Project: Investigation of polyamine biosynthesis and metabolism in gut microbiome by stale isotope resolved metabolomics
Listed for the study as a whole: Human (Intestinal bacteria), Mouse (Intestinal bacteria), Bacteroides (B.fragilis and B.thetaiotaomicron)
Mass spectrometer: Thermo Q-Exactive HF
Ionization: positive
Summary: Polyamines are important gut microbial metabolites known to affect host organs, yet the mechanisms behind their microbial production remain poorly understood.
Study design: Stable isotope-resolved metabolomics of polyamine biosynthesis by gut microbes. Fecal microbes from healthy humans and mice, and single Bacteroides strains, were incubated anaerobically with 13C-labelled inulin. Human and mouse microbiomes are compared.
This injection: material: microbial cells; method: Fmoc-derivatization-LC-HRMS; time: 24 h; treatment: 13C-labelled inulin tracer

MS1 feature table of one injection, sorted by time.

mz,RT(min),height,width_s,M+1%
869.821,0.76,5.1e5,6,-
283.224,0.76,2.2e6,12,-
907.325,0.76,1.3e6,7,-
215.125,0.76,7.1e5,13,-
771.351,0.77,1.8e6,7,-
240.966,0.77,7.3e5,8,-
600.881,0.77,8.6e5,7,-
941.319,0.78,1.4e6,6,16
136.073,0.78,1.0e6,11,-
635.377,0.78,6.4e5,7,-
341.266,0.78,5.3e5,12,-
703.364,0.79,1.6e6,7,-
85.649,0.79,1.1e6,8,-
160.968,0.79,6.9e5,9,-
873.332,0.79,1.4e6,7,-
446.887,0.79,1.1e6,6,-
144.063,0.79,6.6e5,10,-
514.874,0.79,5.4e5,4,-
242.925,0.80,2.9e6,7,-
193.131,0.80,2.1e6,11,-
78.095,0.80,1.4e6,7,-
975.313,0.80,1.2e6,6,147
93.203,0.80,9.9e5,8,-
378.899,0.80,7.2e5,8,-
100.757,0.80,6.4e5,7,-
141.088,0.80,2.1e6,8,-
159.967,0.80,1.9e6,8,-
737.357,0.80,1.6e6,8,-
839.338,0.80,1.6e6,6,-
805.345,0.80,1.5e6,7,49
167.104,0.80,1.4e6,12,8
237.146,0.80,8.5e5,12,-
91.987,0.80,6.4e5,3,-
239.198,0.80,6.0e5,11,-
104.107,0.81,1.1e6,6,-
136.062,0.82,2.0e6,1,-
394.082,0.82,1.5e6,11,-
669.370,0.82,1.1e6,8,47
236.071,0.82,1.1e6,11,-
175.109,0.82,1.0e6,10,-
395.079,0.82,9.2e5,11,-
158.971,0.82,5.1e5,5,-
413.265,0.83,1.5e6,11,-
106.086,0.83,7.3e5,6,-
273.167,0.83,6.7e5,12,-
298.243,0.83,5.7e5,11,-
241.068,0.84,1.8e6,12,-
177.134,0.84,1.1e6,4,-
172.094,0.84,2.7e6,6,8
302.144,0.84,2.0e6,11,-
150.112,0.84,1.3e6,6,-
146.117,0.84,1.0e6,6,6
126.053,0.84,7.2e5,4,-
692.833,0.84,5.3e5,7,-
205.068,0.85,2.7e6,6,-
420.884,0.86,5.6e5,8,-
365.105,0.87,2.6e6,6,16
194.138,0.87,1.0e6,5,-
80.050,0.87,9.9e5,2,-
607.914,0.87,8.7e5,3,-
675.901,0.87,7.5e5,3,-
447.903,0.87,6.2e5,4,-
196.961,0.87,5.3e5,4,-
199.990,0.87,1.8e6,3,-
216.120,0.87,1.8e6,4,10
403.952,0.87,1.3e6,3,-
216.922,0.87,1.3e6,7,-
471.940,0.87,1.1e6,3,-
539.927,0.87,9.9e5,3,-
158.044,0.87,9.2e5,3,13
192.123,0.87,8.0e5,5,-
156.042,0.87,6.3e5,5,-
743.889,0.87,6.1e5,3,-
811.876,0.87,5.9e5,3,-
267.978,0.88,3.0e6,3,7
335.965,0.88,1.7e6,3,8
139.050,0.88,1.6e6,2,9
214.105,0.88,9.8e5,4,-
243.941,0.88,9.7e5,3,-
245.996,0.88,6.8e5,3,-
174.038,0.88,9.7e5,4,-
189.073,0.88,7.6e5,4,-
107.967,0.88,5.1e5,3,-
431.947,0.89,1.3e6,2,-
499.934,0.89,1.2e6,2,-
567.922,0.89,8.3e5,2,-
162.013,0.89,8.1e5,4,-
635.909,0.89,5.3e5,2,-
363.960,0.89,1.3e6,2,-
336.999,0.89,6.0e5,2,-
233.063,0.89,5.6e5,5,-
174.014,0.89,5.4e5,3,-
152.056,0.90,1.4e6,4,10
500.969,0.90,7.9e5,2,-
568.956,0.90,5.1e5,2,-
364.994,0.91,3.2e6,2,9
432.981,0.91,1.6e6,2,14
159.991,0.91,7.1e5,2,-
502.003,0.91,5.5e5,2,-
333.027,0.91,5.0e5,3,-
315.017,0.91,2.8e6,5,-
81.070,0.91,1.9e6,3,-
569.990,0.91,8.1e5,3,-
114.091,0.92,1.8e6,4,-
80.050,0.92,1.4e6,52,-
452.026,0.94,1.7e6,4,15
130.123,0.94,6.5e5,4,-
572.027,0.94,2.2e6,9,-
114.091,0.94,2.1e6,2,-
136.021,0.94,1.9e6,6,-
175.972,0.94,1.8e6,12,-
102.128,0.94,1.7e6,59,-
140.032,0.94,1.3e6,8,-
159.991,0.94,1.1e6,11,-
204.008,0.94,1.0e6,16,-
706.998,0.94,9.8e5,5,23
589.034,0.94,9.0e5,5,18
628.982,0.94,8.8e5,4,20
844.007,0.94,8.1e5,5,16
765.991,0.94,6.3e5,4,26
121.065,0.94,5.5e5,2,-
491.974,0.94,5.2e5,4,-
135.117,0.95,1.3e6,5,-
518.993,0.95,6.4e5,6,16
97.065,0.95,5.4e5,82,-
275.025,0.95,1.5e6,11,-
79.022,0.96,8.7e5,9,-
199.029,0.96,6.4e5,10,-
656.001,0.96,6.4e5,6,-
81.070,0.96,2.4e6,4,-
160.995,0.96,5.8e5,12,-
412.033,0.97,2.4e6,11,-
136.021,0.97,2.0e6,1,-
85.065,0.97,8.9e5,7,-
227.024,0.97,7.8e5,16,-
708.032,0.98,3.2e6,10,25
573.028,0.98,5.4e5,8,20
121.065,0.98,5.1e5,5,-
139.112,0.99,1.8e6,22,-
130.123,0.99,6.7e5,4,-
127.112,0.99,8.2e5,41,-
100.040,0.99,7.2e5,8,-
135.117,1.00,1.3e6,3,-
97.101,1.02,7.3e5,24,-
149.977,1.02,6.4e5,22,-
91.039,1.02,1.7e6,2,-
116.071,1.02,7.2e5,8,-
149.045,1.02,5.9e5,9,-
115.075,1.02,5.6e5,10,-
136.021,1.03,2.1e6,4,-
130.123,1.03,7.4e5,2,-
114.091,1.04,2.3e6,5,-
158.154,1.04,9.3e5,7,-
210.980,1.05,1.4e6,12,-
228.990,1.05,5.4e5,12,-
128.072,1.05,1.9e6,4,-
208.118,1.05,1.9e6,6,10
845.041,1.05,1.8e6,10,-
127.069,1.05,8.2e5,4,-
460.015,1.05,7.8e5,8,18
130.123,1.05,7.6e5,7,-
694.998,1.05,5.5e5,8,-
227.982,1.05,5.1e5,15,-
126.065,1.05,5.1e5,4,-
558.993,1.06,8.5e5,8,-
129.056,1.06,6.8e5,6,-
392.027,1.06,2.3e6,8,15
283.972,1.06,1.8e6,9,11
324.999,1.06,1.2e6,10,13
159.992,1.06,7.5e5,5,-
666.045,1.06,5.2e5,8,-
301.983,1.07,2.8e6,10,9
159.028,1.07,1.4e6,5,-
287.018,1.07,7.1e5,11,-
370.045,1.07,1.4e6,8,18
111.117,1.07,6.0e5,25,-
148.042,1.08,6.1e5,6,-
420.981,1.09,2.5e6,7,16
398.999,1.09,8.3e5,7,-
206.102,1.09,8.2e5,6,-
387.072,1.09,6.1e5,7,-
416.025,1.09,5.8e5,7,-
150.058,1.09,1.6e6,5,7
136.021,1.10,2.3e6,5,7
133.032,1.10,9.7e5,5,-
185.165,1.10,5.3e5,5,-
298.081,1.10,8.3e5,265,-
257.100,1.10,7.7e5,6,-
121.065,1.10,6.7e5,72,-
158.117,1.11,1.8e6,4,8
113.035,1.11,1.5e6,5,-
123.044,1.11,1.2e6,7,-
139.050,1.11,8.8e5,4,-
311.022,1.11,8.1e5,4,-
267.058,1.11,7.7e5,3,-
95.086,1.11,7.7e5,40,-
284.099,1.11,5.8e5,4,-
136.075,1.11,2.0e6,4,-
121.040,1.11,1.5e6,4,8
252.109,1.11,8.6e5,5,13
